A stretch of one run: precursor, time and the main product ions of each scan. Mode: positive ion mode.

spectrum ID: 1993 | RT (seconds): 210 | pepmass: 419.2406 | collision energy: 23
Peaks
72.0733 ... 1.8%
273.8792 ... 1.9%
399.3756 ... 1.6%
419.2404 ... 100.0%

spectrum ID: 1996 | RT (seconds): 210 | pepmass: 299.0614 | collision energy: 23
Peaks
143.0483 ... 52.9%
166.8218 ... 55.6%
170.1833 ... 46.2%
199.0735 ... 96.9%
299.0620 ... 100.0%

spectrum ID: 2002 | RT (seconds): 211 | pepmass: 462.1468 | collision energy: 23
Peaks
57.3063 ... 89.2%
65.7812 ... 100.0%
67.4020 ... 93.2%
81.3571 ... 89.2%
117.4964 ... 93.5%
131.5103 ... 88.6%
185.3775 ... 97.0%
346.9202 ... 91.6%
445.8426 ... 98.4%

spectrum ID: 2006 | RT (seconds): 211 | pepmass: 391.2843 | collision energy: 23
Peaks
95.9880 ... 94.5%
126.1307 ... 100.0%
176.0920 ... 82.0%
189.2107 ... 99.4%
238.8663 ... 85.0%
242.1784 ... 83.6%

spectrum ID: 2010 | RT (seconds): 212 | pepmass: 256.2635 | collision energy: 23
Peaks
254.0020 ... 0.5%
256.2635 ... 100.0%

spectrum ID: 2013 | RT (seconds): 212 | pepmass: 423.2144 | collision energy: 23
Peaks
73.8744 ... 7.3%
133.0860 ... 8.0%
161.0873 ... 8.8%
197.0358 ... 8.4%
269.9894 ... 7.6%
355.1381 ... 8.5%
414.3408 ... 8.6%
423.2144 ... 100.0%

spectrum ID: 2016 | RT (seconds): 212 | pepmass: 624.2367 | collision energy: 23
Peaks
135.1135 ... 78.0%
227.1032 ... 79.4%
239.0946 ... 100.0%
274.2122 ... 70.1%
295.1039 ... 75.7%
318.8425 ... 88.0%
369.1208 ... 84.8%
419.1514 ... 69.9%
421.8939 ... 73.4%
495.3813 ... 67.9%
529.4863 ... 69.7%
539.3879 ... 71.6%
581.4329 ... 95.3%
617.2228 ... 76.2%

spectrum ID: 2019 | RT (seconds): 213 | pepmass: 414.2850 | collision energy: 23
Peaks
81.8883 ... 98.0%
181.7978 ... 86.6%
273.0787 ... 96.1%
402.3786 ... 100.0%
408.7074 ... 94.2%

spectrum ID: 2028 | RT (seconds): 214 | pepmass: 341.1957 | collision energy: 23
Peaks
63.9144 ... 56.6%
70.0506 ... 55.3%
85.9218 ... 59.5%
90.0946 ... 63.2%
96.8569 ... 61.5%
173.0967 ... 100.0%
181.9087 ... 66.4%
242.0055 ... 67.1%
300.8384 ... 61.0%

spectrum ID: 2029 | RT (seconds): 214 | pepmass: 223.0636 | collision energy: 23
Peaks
52.9660 ... 7.3%
76.0874 ... 7.7%
158.8736 ... 7.8%
207.0324 ... 13.1%
223.0637 ... 100.0%

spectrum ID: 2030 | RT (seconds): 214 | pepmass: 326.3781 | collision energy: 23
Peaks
125.9447 ... 2.3%
149.8722 ... 2.5%
179.1940 ... 2.8%
191.8799 ... 2.4%
194.0328 ... 2.9%
283.2306 ... 2.7%
326.3782 ... 100.0%

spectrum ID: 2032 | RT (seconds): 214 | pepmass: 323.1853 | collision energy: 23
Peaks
57.9498 ... 3.9%
66.0477 ... 3.4%
142.9189 ... 4.2%
163.1120 ... 7.4%
178.9488 ... 3.4%
323.1848 ... 100.0%

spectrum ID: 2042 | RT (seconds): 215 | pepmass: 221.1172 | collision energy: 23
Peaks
55.0860 ... 4.7%
85.9218 ... 4.8%
90.9767 ... 24.5%
93.9118 ... 4.7%
183.0522 ... 4.8%
221.1172 ... 100.0%

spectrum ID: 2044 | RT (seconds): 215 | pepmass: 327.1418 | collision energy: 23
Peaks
50.0442 ... 6.7%
78.9484 ... 8.1%
85.0445 ... 7.2%
177.0318 ... 7.6%
327.1414 ... 100.0%

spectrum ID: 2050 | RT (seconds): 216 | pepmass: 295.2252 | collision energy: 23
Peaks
53.9441 ... 10.8%
85.8935 ... 12.5%
210.9148 ... 12.9%
217.1013 ... 37.9%
295.2247 ... 100.0%

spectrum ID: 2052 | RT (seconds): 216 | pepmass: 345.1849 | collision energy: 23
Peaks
63.9392 ... 79.1%
104.0966 ... 75.3%
131.0855 ... 93.0%
227.2705 ... 88.1%
249.1282 ... 100.0%
274.2990 ... 89.6%

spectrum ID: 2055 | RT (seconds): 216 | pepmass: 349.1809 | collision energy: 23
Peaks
63.4155 ... 81.3%
65.1258 ... 91.8%
72.5524 ... 87.3%
98.1939 ... 100.0%
107.2101 ... 90.7%
194.0774 ... 92.4%
223.8224 ... 93.5%

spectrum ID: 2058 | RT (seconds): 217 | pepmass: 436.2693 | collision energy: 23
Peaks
72.9298 ... 87.5%
160.0513 ... 93.6%
214.2705 ... 96.1%
301.0947 ... 78.6%
318.6875 ... 100.0%

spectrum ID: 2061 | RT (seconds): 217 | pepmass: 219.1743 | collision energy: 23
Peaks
50.9365 ... 4.2%
59.0574 ... 5.3%
61.8972 ... 4.9%
125.8422 ... 4.7%
135.1168 ... 4.6%
192.2259 ... 4.6%
219.1743 ... 100.0%

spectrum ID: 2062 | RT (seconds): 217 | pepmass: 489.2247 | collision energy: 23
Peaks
53.0648 ... 10.3%
176.8548 ... 9.9%
400.9866 ... 9.2%
406.4158 ... 9.0%
418.9957 ... 11.3%
427.5220 ... 8.9%
489.2244 ... 100.0%

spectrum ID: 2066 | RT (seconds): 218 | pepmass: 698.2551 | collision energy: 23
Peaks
103.0828 ... 31.5%
127.0588 ... 30.1%
214.1375 ... 29.2%
221.0851 ... 40.1%
239.0952 ... 100.0%
243.7678 ... 29.5%
295.1043 ... 62.6%
322.8245 ... 29.1%
369.1228 ... 56.3%

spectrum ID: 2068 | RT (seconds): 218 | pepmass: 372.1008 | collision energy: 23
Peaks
53.0581 ... 28.2%
73.9488 ... 26.3%
86.0436 ... 26.1%
189.9548 ... 26.8%
268.2635 ... 90.1%
269.2671 ... 27.3%
356.0705 ... 100.0%

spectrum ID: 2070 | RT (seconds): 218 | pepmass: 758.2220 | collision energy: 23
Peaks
80.9479 ... 4.6%
91.0084 ... 4.0%
106.0972 ... 3.0%
125.8272 ... 3.5%
149.0447 ... 7.1%
167.0558 ... 10.2%
213.0749 ... 4.2%
221.0843 ... 19.6%
225.0431 ... 9.6%
239.0951 ... 20.3%
281.0507 ... 25.1%
295.1013 ... 7.6%
299.0616 ... 100.0%
341.0177 ... 5.8%
355.0701 ... 36.6%
359.0287 ... 29.7%
369.1216 ... 4.3%
415.0364 ... 34.7%
429.0887 ... 55.6%
503.1069 ... 48.4%
600.1326 ... 3.2%
668.9348 ... 3.5%
744.4420 ... 3.4%
758.2202 ... 7.5%

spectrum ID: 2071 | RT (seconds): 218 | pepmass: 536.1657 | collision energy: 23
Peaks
143.0363 ... 19.5%
250.9128 ... 20.2%
281.0512 ... 25.0%
299.0620 ... 100.0%
361.7016 ... 21.8%
415.0373 ... 28.8%

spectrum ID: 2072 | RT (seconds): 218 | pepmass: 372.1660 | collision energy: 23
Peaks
86.9660 ... 8.7%
134.9367 ... 8.5%
165.8919 ... 9.4%
268.2628 ... 14.4%
269.2666 ... 16.4%
337.1506 ... 7.6%
356.0711 ... 25.8%
372.1655 ... 100.0%

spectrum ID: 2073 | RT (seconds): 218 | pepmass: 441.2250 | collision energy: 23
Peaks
136.9616 ... 4.8%
146.0028 ... 6.5%
234.9182 ... 5.8%
312.1339 ... 7.0%
441.2249 ... 100.0%

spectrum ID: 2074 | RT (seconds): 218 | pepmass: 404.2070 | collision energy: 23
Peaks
55.9960 ... 100.0%
60.0057 ... 85.4%
150.8141 ... 99.5%
332.9585 ... 95.2%

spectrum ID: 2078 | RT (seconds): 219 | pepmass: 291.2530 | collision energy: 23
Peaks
76.0622 ... 100.0%
146.1623 ... 88.6%

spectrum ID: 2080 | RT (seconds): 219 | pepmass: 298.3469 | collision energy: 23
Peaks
55.8183 ... 8.1%
57.9836 ... 7.3%
94.7440 ... 7.5%
103.6543 ... 7.5%
129.6923 ... 7.6%
175.8226 ... 8.3%
186.6964 ... 8.1%
298.3466 ... 100.0%

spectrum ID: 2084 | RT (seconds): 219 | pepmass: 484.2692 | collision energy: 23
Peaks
87.9763 ... 71.5%
88.8667 ... 64.6%
340.3735 ... 65.6%
392.9153 ... 69.1%
484.2739 ... 100.0%

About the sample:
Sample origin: Homo sapiens
Instrument: Thermo Orbitrap Exploris 240
Study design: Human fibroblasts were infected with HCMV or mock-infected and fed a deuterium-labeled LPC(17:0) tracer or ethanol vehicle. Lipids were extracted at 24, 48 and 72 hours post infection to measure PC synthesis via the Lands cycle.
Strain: HFF-hTERT fibroblasts
Time: 24 hours post infection
Treatment: mock infection
Material: cultured fibroblast cells
Run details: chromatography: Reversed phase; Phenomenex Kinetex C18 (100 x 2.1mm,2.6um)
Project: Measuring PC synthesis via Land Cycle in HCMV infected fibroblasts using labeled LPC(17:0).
